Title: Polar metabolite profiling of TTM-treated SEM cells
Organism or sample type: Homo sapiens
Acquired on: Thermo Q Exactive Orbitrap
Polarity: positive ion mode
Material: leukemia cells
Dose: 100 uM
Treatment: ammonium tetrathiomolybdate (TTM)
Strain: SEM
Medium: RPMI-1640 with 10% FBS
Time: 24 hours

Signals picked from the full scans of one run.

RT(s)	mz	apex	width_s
197	185.101	1.9e6	22
197	239.103	1.7e6	29
197	487.006	1.7e6	20
197	377.163	1.1e6	13
198	257.114	1.4e6	23
198	185.099	1.4e6	26
198	461.360	1.0e6	188
199	221.093	2.2e6	20
201	466.909	7.0e6	23
201	878.880	3.7e6	14
201	170.082	2.5e6	33
201	212.056	1.6e6	26
201	185.086	1.2e6	15
203	450.934	1.7e7	21
203	232.155	2.0e6	18
203	468.905	1.4e6	22
204	113.071	1.9e8	14
204	127.087	1.3e7	17
204	474.011	6.7e6	22
204	95.061	5.9e6	15
204	83.061	3.5e6	29
204	114.068	1.4e6	13
204	467.912	1.2e6	22
204	382.071	1.1e6	37
205	873.924	4.6e6	20
210	99.056	1.2e7	11
211	445.979	1.7e8	34
211	174.077	4.2e6	14
211	410.942	2.7e6	34
211	81.045	1.7e6	16
211	217.071	1.1e6	48
212	171.077	3.5e7	14
212	143.082	1.4e7	16
212	168.066	2.4e6	28
212	335.107	1.9e6	42
212	228.087	1.6e6	41
216	162.076	2.5e6	15
219	153.066	2.1e6	24
227	257.077	1.6e6	48
228	491.985	1.2e6	103
229	138.055	2.7e6	7
232	156.066	4.0e6	43
233	157.098	8.6e6	18
236	125.071	7.7e6	5
236	174.077	4.7e6	18
236	139.123	2.2e6	20
240	95.061	1.6e6	23
240	143.075	1.3e6	9
241	99.056	2.5e6	14
241	139.051	9.7e5	26
242	215.103	9.9e6	30
243	143.082	2.0e8	17
243	125.071	1.2e7	13
243	107.061	2.5e6	15
243	144.079	1.6e6	15
244	171.077	8.4e6	9
245	143.087	9.8e5	18
247	251.103	2.1e6	24
247	287.124	1.8e6	34
251	111.056	2.1e6	5
251	117.085	2.0e6	5
252	173.093	5.3e6	17
256	186.077	8.8e6	20
256	111.056	3.8e6	5
256	117.085	2.9e6	11
256	114.067	1.7e6	14
257	129.066	1.5e7	15
262	157.061	1.2e6	26
263	162.077	2.3e6	18
264	120.081	1.3e6	6
266	220.118	1.7e6	49
266	812.980	1.6e6	63
266	245.114	1.6e6	87
267	201.088	5.2e7	49
267	166.087	3.1e6	6
270	165.066	2.6e6	18
270	187.108	1.6e6	43
271	139.123	2.1e6	9
271	413.985	9.6e5	59
273	120.081	3.1e6	6
274	166.087	6.1e6	34
274	378.970	2.0e6	63
274	175.111	1.4e6	38
275	129.105	8.4e6	34
275	269.114	2.3e6	51
276	176.114	1.6e7	38
276	120.081	3.9e6	10
285	120.066	1.6e6	7
286	413.978	9.8e5	63
287	111.056	3.3e6	9
290	414.007	1.5e8	63
290	809.980	2.3e7	56
291	183.077	6.5e6	29
291	256.093	2.6e6	41
293	353.117	4.8e6	8
294	227.103	4.2e6	9
294	120.081	3.1e6	23
294	197.093	2.7e6	10
294	398.978	1.6e6	9
294	184.061	1.3e6	15
